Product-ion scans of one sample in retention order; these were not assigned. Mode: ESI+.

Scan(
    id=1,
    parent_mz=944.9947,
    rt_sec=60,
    data=[(96.9284,3968),(287.1626,3968),(309.2033,3968),(337.0984,2232),(404.8984,6776),(482.9870,2562),(493.8867,2975),(506.8842,3471),(570.8599,4049),(588.7807,4297),(636.7893,2646),(641.9767,3636),(645.2800,2397),(661.0288,3884),(667.9209,3803),(691.0776,3555),(697.6567,2397),(732.8863,3884),(740.1099,2646),(741.7603,2480),(790.7219,2480),(797.9324,3388),(811.5113,2811),(859.1061,1984),(900.1315,2975),(941.0584,2975),(944.9947,9999)]
)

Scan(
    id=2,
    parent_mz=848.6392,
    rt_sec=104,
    data=[(86.0960,1562),(146.9825,1133),(153.8225,1152),(161.0933,1055),(175.1252,1523),(179.1748,1172),(184.0740,9999),(185.0766,1094),(187.1403,976),(299.2979,1094),(310.9367,1055),(407.2989,1094),(409.3032,1230),(510.9617,976),(521.7758,996),(524.4491,1035),(587.5479,996),(727.5002,1152),(733.5333,918),(737.5234,976),(790.5204,2324),(793.5920,1094),(794.5799,1055),(807.9947,1582),(808.1021,1074),(809.5663,937),(844.6150,1660),(848.6372,1250)]
)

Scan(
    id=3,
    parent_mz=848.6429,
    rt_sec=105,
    data=[(71.0913,779),(125.0031,1183),(125.9406,779),(135.0058,851),(146.9870,779),(175.1347,851),(184.0731,9999),(189.0569,765),(217.1871,938),(222.0271,938),(233.1722,793),(265.0272,823),(308.2993,823),(365.1421,779),(404.8352,1010),(460.9858,995),(522.6160,1082),(589.2933,1212),(661.5502,1097),(696.8866,808),(706.1003,866),(725.5468,866),(728.8251,895),(733.5081,1559),(786.5406,851),(791.5679,808),(807.9914,1039),(844.6077,1212)]
)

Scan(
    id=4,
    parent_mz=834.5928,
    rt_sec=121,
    data=[(83.0866,1141),(97.0714,904),(128.9746,963),(146.9839,1586),(147.0110,933),(180.0405,904),(184.0728,9999),(190.0174,978),(199.1452,978),(295.1816,1022),(355.1600,933),(359.3268,948),(361.2738,1333),(387.2978,1304),(463.2332,1096),(484.2870,904),(498.5280,992),(547.4669,978),(627.5405,992),(638.4512,978),(652.5297,1171),(698.5285,948),(725.5510,1081),(734.5404,933),(760.5408,963),(775.5276,1422),(818.5820,1022),(834.5941,2341)]
)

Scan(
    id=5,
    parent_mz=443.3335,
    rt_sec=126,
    data=[(86.0941,1239),(113.1330,1396),(135.0036,1487),(136.0890,878),(151.1029,923),(152.9657,1216),(196.8656,923),(197.0916,743),(205.1426,1081),(214.1133,991),(271.2215,721),(273.0842,833),(277.1695,766),(291.9802,743),(295.1546,969),(307.1381,946),(319.1652,833),(326.0951,608),(326.2854,1126),(327.1190,878),(356.2063,1081),(363.1544,833),(384.4092,969),(404.1357,1396),(404.1956,1418),(443.3346,9999)]
)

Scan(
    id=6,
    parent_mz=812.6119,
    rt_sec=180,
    data=[(131.0966,1562),(145.9984,1384),(146.9769,1406),(163.0015,1473),(167.9803,1317),(173.0942,1339),(184.0738,9999),(184.1000,1830),(184.1234,1250),(185.0775,1339),(190.9149,1272),(199.2242,1227),(208.0004,2656),(226.9476,1875),(337.0923,1608),(352.8157,1250),(393.8560,1272),(421.8455,1339),(489.2166,1361),(566.9597,1361),(610.9048,1272),(624.5012,1406),(709.5336,1540),(743.5505,1361),(744.4845,2298),(749.4326,1227),(773.5076,1272),(810.5176,1250)]
)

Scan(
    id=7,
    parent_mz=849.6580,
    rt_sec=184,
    data=[(86.1032,1306),(176.9755,1487),(184.0741,9999),(184.8925,1261),(185.0728,1418),(222.9015,1126),(226.9621,1329),(260.1244,1239),(262.1385,1396),(274.0637,1373),(284.8399,1149),(309.2735,1171),(388.8608,1261),(420.8897,1554),(459.2541,1284),(478.8462,1554),(481.2111,1532),(516.0468,1621),(530.1910,1149),(548.9421,1194),(616.4829,1194),(630.7098,1194),(641.5141,1329),(647.9547,1216),(709.5126,1554),(724.5052,1442),(784.5637,1194),(794.6047,2319)]
)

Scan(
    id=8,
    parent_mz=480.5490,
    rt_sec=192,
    data=[(89.0630,1380),(132.9878,1104),(138.1817,1932),(147.0111,1507),(165.0277,764),(184.8884,998),(196.9772,1422),(216.9177,701),(217.0729,849),(218.0757,1444),(221.1305,1210),(226.2501,785),(228.2729,1422),(242.7527,976),(244.8478,658),(254.2810,764),(278.1499,828),(290.1623,1295),(295.9337,870),(318.0292,807),(337.1004,2335),(338.1145,743),(346.2335,1338),(354.1196,892),(383.1357,1125),(406.2884,828),(478.4118,1338),(480.5512,9999)]
)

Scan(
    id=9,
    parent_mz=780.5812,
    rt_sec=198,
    data=[(116.0826,1080),(120.9657,1231),(133.0819,1042),(146.9799,1080),(148.0108,1004),(176.1121,1004),(184.0727,9999),(185.0767,1023),(192.8367,1136),(218.9185,1080),(242.2081,1117),(266.2034,1212),(300.8097,1099),(335.3325,1421),(340.3004,1061),(358.3106,1023),(361.2748,3598),(362.2801,985),(370.9811,1174),(382.7664,1250),(388.7870,1155),(389.3085,1496),(432.0067,1061),(436.1027,1023),(451.8723,1117),(575.5446,1061),(641.5729,985),(665.5205,1117)]
)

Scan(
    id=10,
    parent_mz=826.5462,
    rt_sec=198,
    data=[(86.0978,1628),(102.0899,1267),(146.9799,1402),(166.0944,1448),(184.0720,9999),(185.0784,1244),(216.9211,1244),(217.9936,1538),(219.2193,1131),(226.9505,1787),(233.1675,1177),(254.8204,1651),(256.8199,1199),(258.9303,1131),(305.9766,3166),(330.0415,1153),(344.8037,1131),(504.7753,1335),(530.3613,1177),(543.7437,1289),(647.4904,1720),(697.5064,1244),(709.5123,1787),(766.5809,1380),(768.5889,2556),(769.5861,3054),(822.6447,1697),(823.6245,1267)]
)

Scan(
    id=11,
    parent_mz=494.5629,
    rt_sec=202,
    data=[(87.9764,998),(90.9755,1337),(102.0919,1301),(111.0432,856),(135.0035,891),(140.9009,802),(156.9820,891),(159.1288,820),(162.0502,1247),(176.0672,980),(179.1030,838),(184.8869,2495),(195.9741,1088),(242.2945,802),(242.8425,962),(243.1245,802),(271.2869,909),(273.2911,784),(286.3116,909),(300.2823,1034),(319.0333,980),(337.1794,838),(339.1937,1247),(361.2249,838),(377.2674,927),(381.2276,1016),(446.9793,802),(494.5640,9999)]
)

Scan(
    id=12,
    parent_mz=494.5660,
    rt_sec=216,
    data=[(63.0431,370),(82.9469,302),(87.9746,393),(107.9688,330),(148.0108,290),(158.9609,347),(161.0278,341),(162.9985,347),(176.0647,404),(184.8897,359),(234.0182,302),(240.2722,336),(241.0462,302),(242.2454,307),(242.2808,962),(242.8458,529),(254.0404,347),(256.2631,359),(270.2799,529),(270.3204,376),(282.1761,353),(284.3005,370),(289.1544,336),(293.8311,307),(367.2155,381),(396.7925,347),(440.2805,324),(494.5666,9999)]
)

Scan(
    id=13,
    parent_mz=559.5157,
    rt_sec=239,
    data=[(47.0740,767),(90.9791,614),(107.9706,725),(123.0040,1032),(135.0032,767),(158.9696,823),(160.0425,1171),(162.0531,781),(168.0415,795),(176.0653,851),(206.8940,753),(210.9222,725),(213.9731,739),(218.9156,879),(226.9507,892),(233.0394,655),(238.9514,698),(253.9287,809),(255.9251,655),(263.1175,684),(276.0381,823),(300.7950,641),(329.0842,1255),(387.2313,627),(548.5875,684),(557.3287,809),(557.4460,711),(559.5150,9999)]
)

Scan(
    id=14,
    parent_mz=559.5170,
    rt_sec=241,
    data=[(57.0783,944),(90.9772,1156),(105.0230,1041),(107.9708,906),(132.9947,963),(135.0012,1137),(138.9094,906),(147.0135,1156),(151.0003,1079),(158.9653,1079),(190.0257,1079),(196.8740,1137),(196.9772,906),(217.9348,906),(218.9160,1349),(226.9503,1079),(233.0278,944),(242.9169,1310),(253.9261,1059),(254.0465,1079),(282.9745,983),(310.3095,886),(317.8768,1079),(335.0874,983),(382.9684,886),(398.2943,1021),(441.2275,1059),(559.5159,9999)]
)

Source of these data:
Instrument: maXis
Run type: blank
Method: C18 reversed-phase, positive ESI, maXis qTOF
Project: Cross Sectional CF Sputum Samples
